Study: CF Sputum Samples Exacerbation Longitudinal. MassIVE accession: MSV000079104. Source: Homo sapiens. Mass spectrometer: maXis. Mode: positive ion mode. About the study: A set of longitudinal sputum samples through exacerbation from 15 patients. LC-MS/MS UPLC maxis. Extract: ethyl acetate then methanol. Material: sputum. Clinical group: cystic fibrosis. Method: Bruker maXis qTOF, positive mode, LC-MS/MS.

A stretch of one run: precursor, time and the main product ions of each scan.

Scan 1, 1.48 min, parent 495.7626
127.089   1.00
155.087   0.61
224.146   0.34
394.465   0.33
403.979   0.32
408.013   0.31
411.865   0.34
418.723   0.76
419.228   0.35
458.808   0.34

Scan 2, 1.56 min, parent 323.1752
120.082   1.00
224.196   0.43
230.936   0.50
232.946   0.42
244.918   0.45
245.876   0.43
257.918   0.52
268.912   0.43
275.908   0.83
290.905   0.44

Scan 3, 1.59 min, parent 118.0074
65.101   0.15
100.957   0.73
113.963   1.00

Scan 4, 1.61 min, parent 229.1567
116.074   0.89
116.939   0.75
127.008   0.57
134.946   0.58
152.954   1.00
156.920   0.62
156.975   0.89
164.923   0.62
178.856   0.64
178.920   0.81

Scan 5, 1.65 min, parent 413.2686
156.071   0.55
225.886   0.56
235.129   0.56
255.870   0.55
317.836   0.56
321.387   0.55
334.862   1.00
344.867   0.54
352.875   0.70
353.878   0.70

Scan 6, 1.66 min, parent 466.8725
252.159   0.27
364.167   0.26
370.885   1.00
371.893   0.66
375.156   0.26
381.858   0.27
388.900   0.39
403.166   0.25
418.866   0.28
436.659   0.24

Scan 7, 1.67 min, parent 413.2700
129.103   0.55
162.100   0.51
207.020   0.49
292.911   0.55
320.883   1.00
328.173   0.45
346.891   0.47
352.874   0.54
368.875   0.56
370.886   0.65

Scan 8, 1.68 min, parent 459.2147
127.087   1.00
140.987   0.48
155.084   0.88
342.929   0.47
352.179   0.50
357.890   0.51
375.866   0.64
388.900   0.81
430.691   0.48
442.279   0.51

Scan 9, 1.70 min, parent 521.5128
248.088   0.48
279.104   0.58
398.875   0.45
404.493   0.45
451.491   0.51
452.503   0.41
490.009   0.52
498.494   0.49
498.989   0.46
507.496   1.00

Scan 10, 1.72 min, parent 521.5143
235.113   0.38
248.086   0.41
249.163   0.57
377.979   0.35
413.879   0.43
428.991   0.36
451.496   0.47
498.489   0.44
507.498   1.00
518.274   0.38

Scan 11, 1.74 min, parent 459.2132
127.088   1.00
155.083   0.65
252.132   0.56
326.204   0.42
345.832   0.44
349.361   0.45
369.125   0.44
377.878   0.42
411.260   0.49
436.152   0.40

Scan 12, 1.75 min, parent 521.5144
401.981   0.37
404.479   0.33
405.865   0.40
407.826   0.47
424.475   0.49
451.495   1.00
451.998   0.32
480.481   0.37
498.505   0.73
507.509   0.34

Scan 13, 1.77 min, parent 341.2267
110.072   1.00
139.054   0.28
227.135   0.35
240.188   0.45
276.175   0.48
278.131   0.32
280.171   0.32
294.924   0.34
299.944   0.28
319.926   0.29

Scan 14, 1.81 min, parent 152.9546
97.015   0.47
106.965   0.69
116.933   1.00
118.889   0.20
134.944   0.91
135.100   0.46
136.105   0.48
151.143   0.43
152.954   0.65

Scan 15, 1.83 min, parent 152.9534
110.100   0.41
116.933   0.36
117.934   0.53
118.928   0.32
124.018   0.29
134.941   1.00
135.099   0.45
136.940   0.34
142.982   0.34
152.956   0.99

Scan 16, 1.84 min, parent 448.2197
127.087   1.00
244.130   0.82
271.925   0.57
307.156   0.64
326.837   0.61
338.862   0.58
353.150   0.67
363.165   0.61
388.357   0.68
399.861   0.72

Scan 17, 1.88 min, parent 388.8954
149.023   1.00
231.914   0.29
269.910   0.28
294.899   0.51
296.877   0.36
311.879   0.32
332.020   0.32
340.376   0.28
359.880   0.35
362.073   0.30

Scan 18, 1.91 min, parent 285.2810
120.979   0.52
127.089   0.61
203.090   0.54
216.928   1.00
227.105   0.51
230.933   0.57
244.065   0.52
263.909   0.51
269.921   0.50
270.924   0.61

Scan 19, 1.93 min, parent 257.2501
106.967   0.35
124.978   0.35
142.986   1.00
203.924   0.48
216.936   0.39
218.937   0.39
234.941   0.47
236.951   0.70
238.946   0.45
254.959   0.41

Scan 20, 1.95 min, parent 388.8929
149.027   1.00
231.096   0.30
259.996   0.31
292.898   0.38
294.905   0.54
314.853   0.31
331.850   0.40
352.877   0.48
354.892   0.35
360.863   0.31

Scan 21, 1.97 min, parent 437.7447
155.085   1.00
283.191   0.37
312.924   0.34
329.183   0.45
331.224   0.33
349.737   0.34
350.888   0.39
365.844   0.33
370.882   0.41
372.842   0.40

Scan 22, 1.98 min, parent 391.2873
149.024   1.00
199.091   0.24
276.892   0.29
282.901   0.22
294.906   0.26
334.927   0.23
356.869   0.29
368.880   0.23
369.890   0.25
370.889   0.28

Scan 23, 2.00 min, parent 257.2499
115.974   0.41
148.986   0.44
176.897   0.41
191.948   0.71
200.927   1.00
216.933   0.71
234.939   0.57
235.944   0.42
236.945   0.43
249.939   0.52

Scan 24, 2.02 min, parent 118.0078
52.855   0.30
97.990   1.00

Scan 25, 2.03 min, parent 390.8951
149.025   1.00
167.036   0.54
266.944   0.63
303.369   0.55
311.172   0.55
312.914   0.72
332.390   0.58
354.794   0.54
355.883   0.57
370.882   0.90

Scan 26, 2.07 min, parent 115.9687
90.052   0.93
110.976   0.80
113.963   1.00

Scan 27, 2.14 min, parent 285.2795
138.951   0.46
182.884   0.58
182.924   0.46
206.876   0.47
221.922   0.50
228.908   0.52
234.936   0.60
242.906   0.59
243.906   0.52
260.913   1.00

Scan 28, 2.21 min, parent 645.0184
203.070   0.88
432.845   0.70
448.781   0.68
453.329   1.00
469.152   0.80
485.372   0.99
500.822   0.84
516.699   0.75
536.754   0.68
607.814   0.71

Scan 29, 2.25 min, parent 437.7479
127.089   1.00
155.083   0.49
253.092   0.32
312.174   0.26
329.396   0.25
331.897   0.28
360.713   0.32
366.868   0.31
383.852   0.31
397.204   0.25

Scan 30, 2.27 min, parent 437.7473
127.088   0.83
128.092   0.24
155.084   1.00
156.082   0.28
252.141   0.31
253.134   0.22
360.711   0.27
361.209   0.20
392.131   0.21
392.864   0.20

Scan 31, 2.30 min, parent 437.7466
127.087   0.79
155.084   1.00
252.141   0.20
283.174   0.18
312.686   0.22
322.158   0.13
347.893   0.15
360.707   0.18
379.393   0.13
380.230   0.18

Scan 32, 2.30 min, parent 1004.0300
732.006   0.27
794.608   0.19
851.629   0.16
937.411   0.16
943.996   1.00
944.103   0.21
945.010   0.35
945.975   0.15
946.015   0.14
951.006   0.16

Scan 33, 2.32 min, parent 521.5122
283.152   0.36
380.347   0.42
395.991   0.55
404.491   0.44
410.457   0.45
444.861   0.44
451.502   1.00
480.486   0.40
498.506   0.52
499.003   0.38

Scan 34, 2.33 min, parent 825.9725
203.056   0.12
207.094   0.15
538.941   0.15
590.163   0.13
644.023   0.13
672.204   0.21
686.776   0.13
694.689   0.12
706.965   0.12
825.971   1.00

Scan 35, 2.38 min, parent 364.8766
129.103   1.00
244.166   0.75
253.149   0.42
279.126   0.45
284.997   0.42
299.141   0.43
300.909   0.43
305.868   0.48
330.159   0.45
348.209   0.52

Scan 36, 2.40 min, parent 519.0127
353.131   0.59
404.489   0.52
406.110   0.48
423.330   0.45
424.481   0.58
451.498   1.00
451.818   0.48
498.505   0.91
498.980   0.50
508.001   0.46

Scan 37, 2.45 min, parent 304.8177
120.083   0.82
194.912   1.00
213.923   0.68
227.891   0.75
241.055   0.68
244.922   0.96
263.909   0.80
269.929   0.72
280.942   0.69
281.921   0.69

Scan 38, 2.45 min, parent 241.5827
133.978   0.55
136.999   0.63
140.062   0.55
150.044   0.63
152.951   1.00
185.921   0.61
188.966   0.62
191.952   0.67
193.963   0.59
222.940   0.63

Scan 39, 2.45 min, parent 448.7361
127.085   0.75
185.165   0.56
201.123   0.57
245.081   0.67
345.928   0.56
359.877   1.00
377.863   0.58
426.225   0.53
428.113   0.53
432.861   0.62

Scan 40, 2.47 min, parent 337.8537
110.073   0.77
155.082   0.81
167.097   0.75
244.132   1.00
276.894   0.94
283.183   0.87
284.882   0.59
296.917   0.66
299.908   0.63
312.904   0.49

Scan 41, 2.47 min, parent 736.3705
409.715   0.27
529.306   0.33
568.935   0.39
576.771   0.28
621.938   0.28
644.006   0.37
651.626   0.28
672.735   0.26
694.375   0.31
736.378   1.00

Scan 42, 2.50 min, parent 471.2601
127.088   0.48
129.104   0.59
186.090   0.58
186.124   0.52
201.126   0.49
215.143   1.00
244.134   0.39
284.171   0.41
336.890   0.38
350.202   0.54

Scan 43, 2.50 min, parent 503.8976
129.103   0.40
272.205   0.43
332.677   0.38
341.188   1.00
407.053   0.50
455.476   0.41
470.985   0.58
482.824   0.40
501.379   0.43
503.892   0.39

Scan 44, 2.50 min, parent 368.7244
121.084   0.19
129.102   1.00
141.102   0.15
226.157   0.31
244.170   0.32
245.172   0.13
297.191   0.23
317.115   0.12
317.219   0.12
325.194   0.17

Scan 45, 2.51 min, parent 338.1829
110.073   0.68
127.088   1.00
129.106   0.94
155.084   0.68
166.065   0.67
186.128   0.94
201.126   0.59
235.122   0.86
245.115   0.89
294.912   0.59

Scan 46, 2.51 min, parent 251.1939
127.008   0.30
129.103   1.00
146.128   0.29
180.947   0.32
182.930   0.34
191.941   0.53
198.932   0.32
216.940   0.45
234.952   0.95
243.174   0.52

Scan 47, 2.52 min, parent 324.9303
129.103   1.00
131.032   0.60
147.114   0.58
156.079   0.54
158.114   0.53
210.116   0.60
221.099   0.48
263.899   0.75
284.073   0.48
299.910   0.50

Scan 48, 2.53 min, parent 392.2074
116.071   0.61
129.107   0.51
133.063   0.67
149.027   1.00
217.089   0.55
263.107   0.47
281.126   0.48
338.147   0.93
347.189   0.53
372.897   0.47

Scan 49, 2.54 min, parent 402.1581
110.072   1.00
127.084   0.50
197.127   0.52
204.135   0.45
229.154   0.90
237.144   0.44
329.130   0.68
338.126   0.80
380.150   0.58
402.152   0.76

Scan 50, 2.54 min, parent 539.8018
136.068   0.39
213.092   0.38
433.759   0.44
434.763   0.31
442.493   0.63
451.498   0.54
480.483   0.67
498.501   0.71
507.505   1.00
507.999   0.31

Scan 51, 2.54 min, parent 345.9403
115.087   0.70
120.081   0.42
127.051   0.38
129.104   1.00
155.085   0.49
195.113   0.38
242.147   0.40
277.148   0.44
310.987   0.49
311.085   0.39

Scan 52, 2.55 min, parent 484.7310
110.071   0.45
120.082   1.00
121.086   0.51
155.087   0.93
215.138   0.40
275.125   0.43
294.121   0.46
362.196   0.53
409.242   0.54
457.923   0.44

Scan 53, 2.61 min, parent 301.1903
110.071   0.20
112.087   0.33
124.087   0.24
129.103   1.00
140.085   0.24
184.107   0.22
189.047   0.23
200.156   0.26
262.930   0.25
272.142   0.39

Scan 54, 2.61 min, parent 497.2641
127.088   0.59
129.103   0.26
155.084   1.00
240.134   0.23
244.131   0.23
297.169   0.27
369.179   0.36
381.182   0.31
433.232   0.24
497.264   0.32

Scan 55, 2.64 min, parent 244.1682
112.092   0.30
129.103   1.00
140.978   0.28
179.007   0.28
180.935   0.29
194.910   0.29
198.928   0.30
210.098   0.29
222.949   0.31
223.928   0.28

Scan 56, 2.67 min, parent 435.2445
140.071   0.16
155.082   0.24
168.070   0.20
203.105   1.00
231.102   0.96
232.097   0.25
244.168   0.58
325.192   0.23
358.213   0.21
396.229   0.22

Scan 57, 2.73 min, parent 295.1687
101.951   0.18
119.051   0.52
120.084   0.30
126.037   0.18
129.104   0.20
136.076   1.00
159.094   0.17
189.006   0.18
259.919   0.17
284.177   0.18

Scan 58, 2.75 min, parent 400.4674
147.081   0.65
173.096   0.59
185.093   0.61
240.151   0.59
244.131   1.00
297.206   0.55
299.210   0.72
321.394   0.54
329.880   0.52
396.271   0.61

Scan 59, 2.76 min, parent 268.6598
103.059   0.12
120.083   0.28
129.103   1.00
130.108   0.21
144.088   0.13
168.104   0.12
198.081   0.15
211.077   0.13
212.093   0.14
258.147   0.15

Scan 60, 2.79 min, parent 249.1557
110.022   0.28
123.089   0.23
129.102   1.00
185.108   0.46
191.937   0.26
201.946   0.24
224.125   0.22
240.135   0.30
240.183   0.23
241.116   0.28

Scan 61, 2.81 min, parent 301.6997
129.104   0.36
130.087   0.76
143.082   0.26
147.115   0.36
173.131   1.00
181.096   0.25
187.145   0.35
209.089   0.22
221.078   0.23
260.198   0.37

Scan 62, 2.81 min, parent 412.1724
101.073   0.39
112.090   0.35
132.079   0.59
136.077   0.43
159.094   1.00
170.064   0.62
190.072   0.56
261.091   0.37
281.129   0.39
301.146   0.47

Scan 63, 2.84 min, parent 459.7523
118.093   0.53
120.080   0.42
157.099   0.61
159.081   0.60
175.108   1.00
185.096   0.51
203.104   0.71
215.141   0.88
272.161   0.74
336.696   0.66

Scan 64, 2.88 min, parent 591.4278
116.070   0.06
116.109   0.31
127.087   0.08
158.119   0.65
159.122   0.09
398.295   0.11
434.316   0.07
573.416   0.18
574.416   0.14
591.427   1.00

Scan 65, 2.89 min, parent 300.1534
110.058   0.26
120.081   0.59
129.104   0.65
136.076   1.00
172.117   0.39
181.109   0.26
182.088   0.29
209.109   0.29
214.129   0.35
239.935   0.28

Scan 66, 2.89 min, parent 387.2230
155.084   0.32
173.129   0.32
183.145   0.29
215.146   1.00
220.076   0.21
249.115   0.23
269.186   0.22
304.684   0.21
305.800   0.22
311.004   0.22

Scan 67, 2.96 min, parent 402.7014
110.072   0.30
120.082   1.00
121.085   0.34
166.086   0.99
182.083   0.43
185.130   0.34
201.126   0.58
251.155   0.35
267.112   0.34
308.173   0.38

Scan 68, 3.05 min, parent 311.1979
63.964   0.37
105.075   0.38
110.073   0.79
120.081   0.48
129.103   1.00
136.076   0.61
162.103   0.55
166.065   0.46
235.121   0.56
294.925   0.36

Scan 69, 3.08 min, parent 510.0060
120.081   0.75
129.101   1.00
133.061   0.60
136.074   0.52
197.133   0.44
215.143   0.43
217.133   0.71
243.139   0.84
296.195   0.73
312.193   0.94

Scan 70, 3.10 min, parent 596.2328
129.099   0.15
165.053   0.14
223.113   0.12
229.155   0.12
458.441   0.13
513.701   0.13
529.379   0.10
591.599   0.11
594.279   1.00
596.233   0.32

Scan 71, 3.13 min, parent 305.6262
111.081   0.57
120.082   1.00
153.980   0.68
185.165   0.66
227.892   0.57
243.124   0.57
262.921   0.58
269.920   0.67
280.919   0.99
303.128   0.63

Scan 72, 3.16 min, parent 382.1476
106.066   1.00
127.052   0.33
160.045   0.92
173.073   0.47
178.087   0.87
200.040   0.35
201.067   0.45
213.069   0.39
233.093   0.42
285.126   0.36

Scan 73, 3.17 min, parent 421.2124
127.088   0.34
129.103   1.00
173.128   0.52
186.129   0.49
188.072   0.36
219.137   0.35
282.161   0.38
298.194   0.33
340.190   0.41
367.200   0.48

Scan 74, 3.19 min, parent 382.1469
106.068   0.99
110.074   0.62
120.083   1.00
129.076   0.49
136.077   0.57
173.070   0.70
178.090   0.65
201.063   0.70
215.143   0.53
217.084   0.57

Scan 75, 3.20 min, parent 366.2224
110.072   1.00
129.104   0.68
166.088   0.64
173.129   0.72
213.097   0.48
219.112   0.51
241.120   0.46
242.906   0.53
260.918   0.49
364.239   0.49

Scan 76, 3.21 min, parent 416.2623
110.071   0.56
129.102   0.66
143.122   0.62
156.082   0.83
166.086   0.77
199.183   0.58
200.139   0.98
270.198   0.61
284.124   0.91
383.277   1.00

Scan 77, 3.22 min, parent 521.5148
118.085   0.29
120.082   0.34
157.134   0.35
203.105   0.35
248.145   0.28
323.173   0.29
451.497   0.34
480.485   0.36
498.500   1.00
507.506   0.71

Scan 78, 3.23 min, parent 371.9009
129.102   0.75
136.076   0.48
141.103   0.82
143.119   0.58
157.137   1.00
184.073   0.35
185.132   0.74
215.139   0.62
217.084   0.47
318.880   0.38

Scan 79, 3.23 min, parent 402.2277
120.083   0.16
128.107   0.13
173.130   1.00
174.133   0.25
187.148   0.12
201.123   0.23
203.103   0.23
254.164   0.21
302.171   0.19
302.670   0.27

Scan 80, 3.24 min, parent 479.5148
120.082   1.00
226.118   0.41
233.169   0.54
234.162   0.36
253.120   0.41
286.201   0.32
367.181   0.32
418.192   0.30
435.333   0.32
455.319   0.51

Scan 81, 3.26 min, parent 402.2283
120.082   0.25
128.108   0.17
167.079   0.15
173.129   1.00
199.182   0.23
201.123   0.17
203.105   0.21
254.160   0.31
302.172   0.20
373.243   0.18

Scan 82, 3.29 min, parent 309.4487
120.079   1.00
179.077   0.52
182.058   0.71
225.184   0.56
226.042   0.58
232.955   0.56
248.930   0.54
289.930   0.55
293.260   0.54
299.899   0.57

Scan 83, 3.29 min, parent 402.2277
143.117   0.68
199.185   1.00
201.123   0.59
202.087   0.79
270.183   0.61
294.789   0.48
300.882   0.59
331.216   0.57
350.191   0.49
372.904   0.46

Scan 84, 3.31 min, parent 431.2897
110.075   0.76
120.080   0.59
121.083   0.57
136.077   0.47
173.128   1.00
201.124   0.71
231.174   0.52
248.111   0.46
285.101   0.51
322.880   0.48

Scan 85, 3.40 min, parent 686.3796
197.130   0.33
229.157   0.63
244.095   0.54
327.131   1.00
345.145   0.88
440.218   0.45
441.226   0.31
458.229   0.37
528.239   0.31
588.776   0.26

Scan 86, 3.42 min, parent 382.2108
120.082   1.00
136.079   0.56
166.085   0.32
188.073   0.46
189.154   0.28
201.126   0.50
253.172   0.34
297.903   0.29
313.213   0.35
326.164   0.29

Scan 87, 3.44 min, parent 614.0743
129.103   0.95
215.140   1.00
229.158   0.80
278.167   0.76
427.200   0.89
461.228   0.92
496.977   0.71
499.269   0.79
528.981   0.80
605.717   0.77

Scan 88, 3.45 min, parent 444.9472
136.078   0.34
173.131   1.00
213.164   0.51
241.046   0.33
350.094   0.37
369.316   0.36
378.230   0.38
385.152   0.37
394.206   0.34
418.907   0.35

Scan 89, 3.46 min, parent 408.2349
120.083   1.00
129.106   0.48
136.077   0.97
165.056   0.34
248.079   0.38
314.204   0.35
318.117   0.38
350.306   0.38
374.894   0.46
384.196   0.44

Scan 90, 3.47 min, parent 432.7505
120.081   0.52
129.102   1.00
157.062   0.42
175.076   0.93
278.144   0.57
294.908   0.62
299.909   0.43
304.097   0.41
337.793   0.37
351.406   0.41

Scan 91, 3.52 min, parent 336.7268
120.085   0.77
132.104   0.62
157.131   0.62
197.103   0.69
214.133   0.61
276.889   0.67
299.225   1.00
312.919   0.86
327.218   0.84
328.218   0.76

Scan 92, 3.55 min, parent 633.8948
132.112   0.65
136.075   1.00
333.192   0.66
453.778   0.65
456.526   0.96
479.293   0.65
500.497   0.81
505.778   0.86
554.446   0.66
557.162   0.69

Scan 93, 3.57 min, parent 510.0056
120.083   1.00
159.090   0.94
289.121   0.75
314.199   0.57
366.152   0.71
370.161   0.61
375.275   0.64
380.219   0.53
430.840   0.52
486.807   0.51

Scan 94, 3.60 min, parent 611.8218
116.070   0.45
118.089   0.50
260.177   0.33
302.171   0.36
325.182   0.40
472.263   0.47
523.097   0.38
554.286   1.00
579.503   0.37
605.584   0.31

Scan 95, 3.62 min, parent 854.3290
229.155   1.00
230.162   0.30
768.090   0.24
787.790   0.24
802.346   0.25
851.318   0.35
851.640   0.24
851.826   0.73
852.319   0.27
852.819   0.41

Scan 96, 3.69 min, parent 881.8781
204.098   0.57
229.152   1.00
248.123   0.50
795.803   0.53
844.766   0.53
857.079   0.53
858.595   0.57
871.163   0.60
878.123   0.60
879.941   0.52

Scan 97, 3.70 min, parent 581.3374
129.100   0.40
226.123   0.50
229.159   0.77
233.153   0.49
244.139   0.48
341.196   0.38
517.348   0.33
572.653   0.33
576.336   0.33
581.334   1.00

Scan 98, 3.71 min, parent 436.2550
102.055   0.57
129.104   0.64
240.129   0.39
285.194   0.40
289.882   0.46
313.209   0.39
314.193   0.45
364.900   0.37
386.185   1.00
432.208   0.38

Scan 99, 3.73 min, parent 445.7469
130.086   0.58
136.081   0.69
147.113   0.80
157.134   0.93
199.112   0.64
215.135   0.75
277.154   0.58
278.152   1.00
385.223   0.88
386.232   0.85

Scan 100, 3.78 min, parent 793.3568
229.157   1.00
230.160   0.36
235.156   0.27
244.136   0.25
482.238   0.25
544.941   0.27
585.863   0.25
603.250   0.30
702.669   0.32
790.335   0.34

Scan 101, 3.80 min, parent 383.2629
98.097   0.48
115.077   0.59
116.110   0.53
128.108   0.40
136.076   0.48
158.119   0.50
304.214   1.00
304.721   0.57
305.218   0.40
341.236   0.42

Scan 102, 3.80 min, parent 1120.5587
196.106   0.31
204.089   1.00
297.155   0.35
398.176   0.30
628.345   0.34
977.050   0.36
1050.621   0.40
1073.007   0.34
1081.269   0.43
1120.553   0.56

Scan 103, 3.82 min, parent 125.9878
70.334   1.00
116.930   0.94
119.008   0.86

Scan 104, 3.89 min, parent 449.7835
166.087   0.79
217.109   0.76
239.140   0.73
279.171   0.91
330.133   0.88
335.037   0.78
365.897   1.00
392.181   0.73
397.862   0.72
398.239   0.71

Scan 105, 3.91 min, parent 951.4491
211.146   0.20
407.197   1.00
408.189   0.24
521.732   0.22
640.674   0.21
689.245   0.20
795.357   0.22
869.182   0.29
874.730   0.25
951.444   0.31

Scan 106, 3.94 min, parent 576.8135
120.084   1.00
184.078   0.45
219.151   0.50
229.164   0.42
231.170   0.35
247.148   0.75
316.118   0.37
431.187   0.40
478.269   0.38
510.609   0.39

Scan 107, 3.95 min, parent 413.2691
120.085   0.77
159.119   0.43
292.906   0.46
309.921   0.44
316.855   0.63
334.871   0.47
352.874   0.47
356.197   0.42
368.888   0.83
370.885   1.00

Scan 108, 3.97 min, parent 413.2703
102.058   0.45
206.127   0.43
221.922   0.45
270.910   0.43
334.871   0.47
337.884   0.48
350.872   0.48
352.876   0.47
368.887   0.96
370.890   1.00

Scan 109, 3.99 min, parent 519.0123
110.081   0.36
204.084   0.36
229.119   0.40
376.190   0.36
380.921   0.37
424.489   0.37
427.858   0.40
451.493   0.55
498.496   1.00
507.505   0.67

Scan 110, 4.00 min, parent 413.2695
296.902   0.54
312.906   0.57
326.078   0.53
327.884   0.58
332.866   0.57
334.861   1.00
335.864   0.80
368.892   0.69
370.886   0.79
371.879   0.56

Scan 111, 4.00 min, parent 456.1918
201.126   0.20
320.160   0.20
328.136   0.21
377.671   0.47
378.175   0.30
378.672   0.24
406.658   0.73
407.164   0.26
453.681   0.22
456.193   1.00

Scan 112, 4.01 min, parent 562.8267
171.151   0.85
199.147   0.65
227.104   0.57
342.186   0.56
344.185   0.63
355.203   0.60
442.982   0.57
459.848   0.57
498.495   1.00
498.507   0.70

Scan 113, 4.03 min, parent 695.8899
227.126   0.32
256.131   0.38
258.111   0.58
265.157   1.00
266.162   0.33
357.174   0.81
393.245   0.49
428.851   0.33
527.285   0.50
630.299   0.31

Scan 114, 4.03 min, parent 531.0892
157.096   0.29
160.095   0.31
187.144   1.00
283.178   0.30
302.174   0.24
362.134   0.22
369.209   0.24
424.479   0.24
489.661   0.23
528.742   0.24

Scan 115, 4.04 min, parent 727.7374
215.140   1.00
357.254   0.47
411.764   0.37
442.262   0.36
494.575   0.45
575.395   0.36
614.362   0.42
626.306   0.75
626.810   0.90
673.992   0.42

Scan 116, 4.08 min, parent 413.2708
288.850   0.49
298.133   0.57
313.209   0.96
316.856   0.54
327.168   0.49
332.867   1.00
334.859   0.51
370.882   0.83
372.885   0.49
388.894   0.71

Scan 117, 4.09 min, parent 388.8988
101.957   0.46
119.046   0.35
149.025   1.00
269.098   0.36
277.952   0.42
280.889   0.40
329.244   0.40
329.888   0.36
342.251   0.36
353.132   0.36

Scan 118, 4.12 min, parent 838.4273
263.141   0.33
279.140   1.00
292.109   0.51
511.280   0.31
560.809   0.46
677.327   0.38
694.380   0.34
728.172   0.38
753.145   0.32
773.654   0.32
